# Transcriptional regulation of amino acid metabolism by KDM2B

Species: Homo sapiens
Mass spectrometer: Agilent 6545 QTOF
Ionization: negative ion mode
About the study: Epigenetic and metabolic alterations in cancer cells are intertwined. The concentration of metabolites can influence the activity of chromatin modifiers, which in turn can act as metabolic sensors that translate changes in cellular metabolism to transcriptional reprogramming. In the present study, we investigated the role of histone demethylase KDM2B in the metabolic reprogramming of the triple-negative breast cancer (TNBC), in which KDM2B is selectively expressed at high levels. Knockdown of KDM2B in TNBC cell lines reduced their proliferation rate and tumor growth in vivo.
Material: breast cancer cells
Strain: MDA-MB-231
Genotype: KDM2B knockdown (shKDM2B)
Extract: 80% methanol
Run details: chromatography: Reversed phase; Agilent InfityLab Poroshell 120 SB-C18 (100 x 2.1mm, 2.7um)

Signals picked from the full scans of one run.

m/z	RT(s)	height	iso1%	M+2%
569.2808	499	1.9e5	63	-
360.1968	500	5.2e4	-	-
174.0231	500	8.8e4	-	-
610.3209	500	7.1e4	35	-
144.0444	500	6.3e4	-	-
223.0240	501	2.5e5	12	-
271.0007	501	4.5e4	-	-
1007.0778	502	8.9e4	114	-
558.2234	502	5.4e4	23	-
236.9987	502	4.5e4	-	-
1022.3382	502	4.4e4	45	30
400.1185	505	4.7e4	-	-
780.8888	506	1.0e5	89	-
273.1345	506	9.7e4	-	-
257.1029	507	1.5e5	13	-
207.0291	507	5.1e4	-	-
197.0813	507	4.5e4	15	-
371.0589	508	1.5e5	25	-
244.9849	509	1.8e5	-	-
267.0098	509	5.9e4	-	-
393.1918	510	2.4e5	15	30
330.2033	511	9.8e4	-	-
371.2300	511	5.7e4	-	-
458.1067	512	1.2e5	23	-
406.1990	512	5.2e4	26	-
469.2674	514	3.7e5	24	5
257.0055	514	6.3e4	-	-
527.2523	515	9.3e4	35	-
392.1825	515	6.2e4	-	-
573.1169	517	9.3e4	28	13
359.1713	517	5.5e4	18	-
344.2192	517	5.1e4	-	-
792.8766	518	1.7e5	95	-
358.1983	518	9.2e4	-	-
384.1691	518	8.7e4	-	-
157.0861	518	6.5e4	-	-
364.1882	518	6.9e4	23	-
127.0751	519	2.9e5	-	-
231.0052	519	6.3e4	-	-
342.2394	520	1.8e5	21	-
314.2090	521	1.1e5	-	-
407.2069	521	4.0e5	19	31
289.0114	522	7.6e4	-	-
439.2171	522	6.4e4	22	-
350.1509	522	7.2e4	24	-
255.1352	523	3.8e5	13	-
201.0219	523	7.4e4	-	-
722.3591	523	5.5e4	104	-
236.0927	523	4.0e5	-	-
478.2306	523	5.4e4	23	-
497.2400	524	2.8e5	28	6
759.1815	524	2.6e5	41	18
379.0867	524	1.7e5	28	-
355.0652	524	5.0e4	17	-
267.0513	525	1.7e5	13	-
330.2033	525	1.2e5	-	-
333.0182	525	6.3e4	-	-
257.1028	526	1.5e5	-	-
986.9657	526	1.2e5	116	-
378.2043	526	5.7e4	22	-
630.3284	527	7.8e4	30	-
479.1614	527	5.7e4	24	-
347.1346	527	2.3e5	19	-
372.2140	527	1.2e5	-	-
267.0104	527	5.3e4	-	-
231.0053	528	7.5e4	-	-
223.0191	528	1.4e5	-	-
674.3531	528	5.3e4	41	14
400.1640	529	9.8e4	-	-
130.9913	529	9.6e4	-	-
192.9885	529	1.3e5	-	-
157.0496	529	6.2e4	-	-
342.2394	530	5.3e4	20	-
287.1609	530	8.6e4	18	-
270.1168	531	5.4e4	-	-
235.0406	531	4.7e4	-	-
566.3102	532	1.2e5	-	-
180.9880	532	1.3e5	-	-
224.9180	533	1.9e5	8	-
724.8982	533	9.0e4	78	-
410.1888	535	1.1e5	14	31
897.9312	536	1.1e5	83	-
257.0055	536	5.9e4	-	-
458.1068	538	2.1e5	21	9
229.1077	538	1.7e5	14	-
137.0232	539	2.8e5	-	-
256.1551	539	6.9e4	-	-
274.1123	540	2.2e5	-	-
231.0499	540	7.6e4	-	-
479.1968	541	1.3e5	23	-
231.0054	541	8.0e4	-	-
387.0097	541	4.7e4	-	-
227.0922	541	1.5e5	14	-
287.1135	542	5.2e4	-	-
559.2916	542	4.4e4	32	-
534.2929	543	7.8e4	28	-
127.0751	543	8.0e4	-	-
379.0971	544	1.8e5	20	-
660.3045	544	8.0e4	33	-
863.9383	544	6.2e4	75	-
315.1446	545	9.1e4	21	-
712.3106	545	1.6e5	63	-
697.3440	545	8.8e4	84	-
342.2394	546	4.2e5	18	-
378.2166	546	7.1e4	18	31
573.1169	547	1.6e5	25	13
616.2420	547	1.1e5	66	-
478.2432	548	1.7e5	17	30
293.0066	548	8.9e4	-	-
1078.0462	548	1.3e5	120	-
1096.0370	548	4.5e4	122	-
247.0006	550	2.3e5	-	-
231.0869	550	1.2e5	-	-
147.0288	550	9.6e4	-	-
710.3211	550	5.6e4	38	-
176.9971	551	1.5e5	-	-
934.1468	551	7.3e4	204	-
289.1291	551	6.8e4	-	-
513.1556	553	2.0e5	26	5
100.0753	553	7.9e4	-	-
239.0922	553	4.8e4	-	-
313.0316	554	4.3e4	-	-
192.0480	555	6.9e4	-	-
415.0743	555	5.0e4	22	-
438.1342	555	4.4e4	29	-
779.4327	556	1.2e5	47	12
256.1551	556	6.7e4	-	-
624.7555	556	6.0e4	67	-
518.2991	556	4.9e4	27	-
259.1184	556	5.8e4	-	-
379.5878	556	5.9e4	-	-
307.0410	557	2.7e5	-	-
171.1018	557	6.0e4	-	-
179.0137	557	4.9e4	-	-
146.9375	557	8.3e4	-	-
289.0116	557	8.0e4	-	-
443.1972	558	9.5e4	20	-
179.0341	559	5.2e4	-	-
513.1557	561	2.5e5	25	-
754.8536	561	1.1e5	73	-
186.9977	561	5.7e4	-	-
400.1641	562	1.4e5	23	36
447.2619	562	6.5e4	25	-
258.1712	563	8.3e4	-	-
243.1234	563	9.9e4	-	-
189.1121	563	5.4e4	-	-
521.2608	564	1.6e5	29	-
419.0893	564	7.7e4	16	-
273.1247	564	5.3e4	-	-
409.0610	564	5.3e4	16	-
356.2550	564	4.8e4	25	-
313.0316	564	4.4e4	-	-
703.2116	564	4.4e4	-	-
343.1400	564	3.9e5	18	-
493.2673	564	1.3e5	28	-
398.1729	564	4.5e4	-	-
479.1604	565	1.2e5	24	-
1032.9933	565	4.6e4	103	-
244.1551	565	4.8e4	-	-
406.1988	566	6.8e4	26	-
1051.5297	567	1.7e5	97	-
627.2476	567	9.4e4	58	-
200.1285	567	1.8e5	-	-
315.1445	567	8.2e4	17	-
255.0261	568	1.6e5	-	-
206.9881	569	7.2e4	-	-
412.1877	569	9.9e4	-	-
353.0496	570	7.5e4	-	-
281.0053	570	4.6e4	-	-
286.9960	571	1.1e5	-	-
317.0062	572	8.5e4	-	-
269.0054	572	6.6e4	-	-
276.9917	572	3.5e5	-	-
387.0782	572	3.1e5	19	36
373.0840	572	2.5e5	16	-
209.0033	572	1.6e5	-	-
557.2613	572	1.5e5	30	-
375.0999	572	1.4e5	28	-
495.2293	572	1.3e5	28	-
659.2235	572	9.7e4	36	-
703.2105	572	8.8e4	39	16
273.1248	572	8.0e4	-	-
409.0611	572	6.1e4	23	-
435.0538	572	4.7e4	-	-
350.0518	572	4.5e4	-	-
228.9897	573	1.5e5	-	-
1160.6054	573	6.3e4	94	-
513.1557	573	1.8e5	24	-
231.1232	573	1.0e5	-	-
258.1713	574	8.6e4	-	-
379.0972	575	2.8e5	21	-
283.0210	575	6.6e4	16	-
334.9974	575	6.8e4	-	-
350.1182	577	5.2e4	-	-
361.1504	578	6.8e4	-	-
189.1121	579	6.8e4	-	-
738.3188	579	6.4e4	61	-
343.1401	579	4.4e4	-	-
211.0967	579	5.1e4	14	-
477.2724	580	2.0e5	26	4
438.1342	581	9.2e4	18	-
356.2560	581	1.0e5	19	-
243.1234	582	1.8e5	12	-
257.1396	582	8.4e4	-	-
333.0184	582	1.2e5	11	-
891.4643	582	1.0e5	85	-
909.4539	582	5.3e4	115	-
231.0499	583	9.3e4	-	-
642.8153	583	5.1e4	65	-
914.4671	583	4.8e4	134	-
875.4805	583	4.3e4	77	-
516.3043	583	5.3e4	28	-
511.1329	585	1.2e5	26	-
641.3302	585	7.4e4	71	-
241.0104	585	3.0e5	-	-
563.7285	585	2.8e5	64	-
287.0323	587	9.1e4	-	-
408.1242	587	6.7e4	20	-
256.1550	588	1.2e5	-	-
165.0373	588	5.3e4	-	-
294.9822	588	4.5e4	-	-
245.1393	589	5.2e4	-	-
255.1140	589	1.8e5	-	-
229.1077	591	5.8e4	-	-
415.2346	591	4.5e4	29	-
516.2458	592	5.4e4	50	-
231.1232	594	2.8e5	-	-
213.1125	594	8.4e4	15	-
766.4053	594	8.2e4	91	-
269.0418	594	5.7e4	-	-
145.0860	594	2.8e5	-	-
377.0435	595	4.6e4	-	-
336.1926	595	8.9e4	18	-
191.0340	596	6.3e4	-	-
285.0001	596	5.1e4	-	-
209.0785	597	1.7e5	12	-
286.9960	597	9.8e4	-	-
335.0136	597	6.3e4	-	-
125.0958	597	8.3e4	-	-
361.1503	598	7.3e4	18	-
269.0059	598	6.4e4	-	-
825.9203	598	6.3e4	110	-
237.0765	602	2.3e5	-	-
355.0205	602	1.8e5	-	-
257.1396	602	8.6e4	-	-
245.1395	602	6.9e4	-	-
379.1428	602	6.7e4	18	-
331.0226	602	7.4e4	-	-
498.3301	602	4.7e4	19	-
866.9255	602	4.6e4	75	-
371.0592	603	1.1e5	-	-
466.1659	603	1.5e5	19	-
325.0125	604	5.8e4	-	-
297.0363	604	5.3e4	-	-
443.2878	604	5.1e4	-	-
267.0101	605	5.1e4	-	-
421.0373	606	4.2e5	23	-
411.0076	606	2.0e5	21	-
434.0830	606	1.4e5	25	36
375.0295	606	1.3e5	-	-
803.8420	606	1.2e5	86	-
451.0230	606	5.3e4	-	-
752.1627	606	5.0e4	56	-
405.0006	606	4.8e4	-	-
437.0075	606	4.7e4	-	-
245.0016	606	1.4e5	-	-
257.0451	606	1.1e5	-	-
483.0080	606	6.6e4	17	-
292.0491	606	6.6e4	-	-
210.9989	606	5.7e4	-	-
724.1322	606	5.5e4	43	-
249.0205	607	2.4e5	-	-
390.2394	607	9.1e4	30	-
203.1281	608	1.2e5	-	-
286.9961	608	9.0e4	-	-
808.1669	608	1.5e5	42	17
259.1183	608	7.1e4	-	-
376.1339	609	6.7e4	-	-
295.0207	609	4.5e4	-	-
476.0928	609	2.8e5	21	8
255.0261	609	1.8e5	-	-
756.4310	609	5.6e4	48	-
281.0453	609	5.4e4	-	-
909.2287	609	5.0e4	55	-
265.0324	610	7.8e4	-	-
325.0125	610	7.7e4	-	-
522.0999	610	5.8e4	-	-
180.9878	610	5.6e4	-	-
321.0175	610	1.1e5	-	-
279.0074	611	2.2e5	-	-
253.0101	611	9.4e4	-	-
331.0221	611	6.8e4	-	-
345.0383	611	4.5e4	-	-
479.1672	612	7.3e4	25	-
448.1545	613	7.0e4	-	-
180.8987	613	5.9e4	-	-
194.0451	613	4.1e5	-	-
243.1234	613	2.6e5	15	-
461.1664	613	5.7e4	27	-
281.0055	614	4.7e4	-	-
257.1396	615	2.0e5	16	-
349.0131	615	1.1e5	-	-
390.2395	615	4.5e4	-	-
452.1493	615	4.4e4	27	-
299.1501	615	5.1e4	-	-
502.2893	615	4.5e4	-	-
245.1031	616	5.6e4	-	-
180.9879	617	5.7e4	-	-
448.1543	618	7.0e4	-	-
281.0449	618	4.5e4	-	-
301.0116	621	1.2e5	-	-
299.0162	621	6.4e4	-	-
195.1018	623	4.6e4	-	-
315.0276	624	8.7e4	-	-
180.8987	624	5.5e4	-	-
317.0229	625	7.3e4	-	-
268.9853	625	1.1e5	-	-
229.1077	625	8.4e4	-	-
249.0319	626	3.0e5	-	-
267.0906	626	2.3e5	9	-
281.0055	626	5.4e4	-	-
490.0875	626	4.4e4	-	-
787.4114	626	3.3e5	100	-
792.4271	626	1.0e5	87	-
245.1031	627	2.4e5	14	-
311.0148	627	5.5e4	-	-
361.1504	627	5.3e4	-	-
806.3988	628	4.5e4	-	-
805.4008	628	4.4e4	60	-
201.1126	628	1.2e5	-	-
288.0349	628	5.7e4	-	-
509.2774	629	5.6e4	27	-
202.0185	630	5.1e4	-	-
242.9854	630	5.0e4	-	-
180.9878	631	5.3e4	-	-
379.0032	631	5.1e4	-	-
375.1655	631	2.2e5	18	-
207.0292	631	4.4e4	-	-
799.3695	633	5.0e4	-	-
267.0093	633	4.8e4	-	-
207.0039	633	4.4e4	-	-
409.0134	633	4.3e4	-	-
324.9929	634	6.8e4	-	-
288.9914	635	7.0e4	-	-
331.0220	635	6.8e4	-	-
180.8987	635	5.6e4	-	-
363.0290	636	7.8e4	-	-
258.1714	637	1.2e5	-	-
287.0323	638	1.2e5	-	-
257.1396	639	1.5e5	-	-
271.0009	639	1.4e5	-	-
680.3173	639	9.2e4	88	-
281.0452	639	5.7e4	-	-
880.9238	640	2.6e5	88	-
229.1439	640	2.0e5	-	-
511.1329	640	1.6e5	22	8
180.9878	640	5.5e4	-	-
409.0503	642	5.1e4	-	-
375.1656	642	6.4e4	-	-
381.0192	643	1.2e5	17	-
475.1827	644	1.4e5	21	-
298.9959	644	6.6e4	-	-
365.0245	645	1.1e5	-	-
735.8670	646	6.5e4	105	-
490.0874	646	5.0e4	-	-
459.0476	646	4.4e4	21	-
319.0382	647	1.2e5	-	-
360.2390	649	7.7e4	-	-
285.0166	649	7.5e4	-	-
377.0436	649	4.5e4	-	-
365.1175	650	3.5e5	19	-
257.1396	650	1.3e5	15	-
716.3627	650	9.2e4	39	14
723.4290	651	1.3e5	38	12
477.0377	651	5.5e4	-	-
255.0696	652	1.8e5	15	-
941.4402	652	4.3e4	36	19
339.0083	653	1.7e5	-	-
821.4192	653	1.0e5	43	15
367.0030	654	1.1e5	-	-
353.0240	654	9.8e4	-	-
259.1549	654	8.4e4	13	-
229.0535	655	1.6e5	-	-
333.0185	655	1.5e5	-	-
209.0033	655	1.4e5	-	-
375.1655	655	6.9e4	-	-
284.9966	655	6.5e4	-	-
189.0352	655	5.1e4	-	-
447.0114	655	4.5e4	-	-
296.9975	656	4.0e5	-	-
490.0876	656	4.0e5	20	38
323.0138	656	4.0e5	10	23
238.9946	656	2.0e5	9	-
231.0499	656	1.7e5	-	-
909.2292	656	1.7e5	42	28
376.1340	656	1.6e5	-	-
292.9865	656	8.3e4	-	-
512.0691	656	7.3e4	-	-
538.0634	656	6.6e4	-	-
522.1010	656	6.1e4	-	-
